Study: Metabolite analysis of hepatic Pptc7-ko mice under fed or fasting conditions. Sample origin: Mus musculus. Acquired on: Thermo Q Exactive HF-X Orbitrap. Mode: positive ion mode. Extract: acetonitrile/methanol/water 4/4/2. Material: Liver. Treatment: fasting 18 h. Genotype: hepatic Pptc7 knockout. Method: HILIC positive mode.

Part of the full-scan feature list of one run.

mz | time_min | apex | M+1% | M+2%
568.137 | 11.84 | 3.5e5 | - | -
286.139 | 11.84 | 2.9e5 | - | -
707.033 | 11.84 | 2.9e5 | - | -
241.154 | 11.85 | 1.5e6 | 13 | -
134.081 | 11.85 | 1.1e6 | - | -
561.197 | 11.85 | 4.3e5 | - | -
247.128 | 11.85 | 3.4e5 | - | -
130.086 | 11.86 | 1.3e6 | 7 | -
225.207 | 11.86 | 6.8e5 | 17 | -
100.087 | 11.87 | 2.4e6 | - | -
673.097 | 11.87 | 6.4e5 | 26 | 16
782.038 | 11.87 | 4.5e5 | 29 | 13
247.165 | 11.87 | 3.0e5 | - | -
689.070 | 11.88 | 7.9e5 | 29 | -
727.026 | 11.88 | 3.3e5 | 22 | 36
711.052 | 11.88 | 2.8e5 | - | -
158.922 | 11.89 | 8.8e5 | - | -
201.134 | 11.89 | 5.4e5 | 8 | -
96.928 | 11.91 | 5.3e5 | - | -
138.102 | 11.91 | 5.3e5 | 10 | -
333.083 | 11.91 | 4.9e5 | - | -
371.039 | 11.91 | 3.5e5 | - | -
387.013 | 11.92 | 1.5e6 | 10 | 17
424.969 | 11.92 | 5.9e5 | 9 | 22
329.085 | 11.94 | 1.6e6 | 12 | 7
367.041 | 11.95 | 6.2e5 | 13 | 16
404.997 | 11.95 | 3.5e5 | - | -
156.042 | 11.98 | 2.5e6 | 5 | -
152.022 | 11.98 | 1.9e6 | 4 | 6
200.068 | 11.98 | 1.1e6 | 7 | -
176.894 | 11.98 | 7.9e5 | - | -
348.027 | 11.98 | 5.3e5 | - | -
269.126 | 11.98 | 4.0e5 | - | -
250.051 | 11.99 | 1.4e6 | 12 | 10
394.042 | 11.99 | 1.1e6 | - | -
214.850 | 11.99 | 9.0e5 | - | -
231.988 | 11.99 | 3.7e5 | - | -
242.078 | 11.99 | 3.3e5 | - | -
201.933 | 11.99 | 2.9e5 | - | -
139.914 | 12.00 | 3.4e6 | - | -
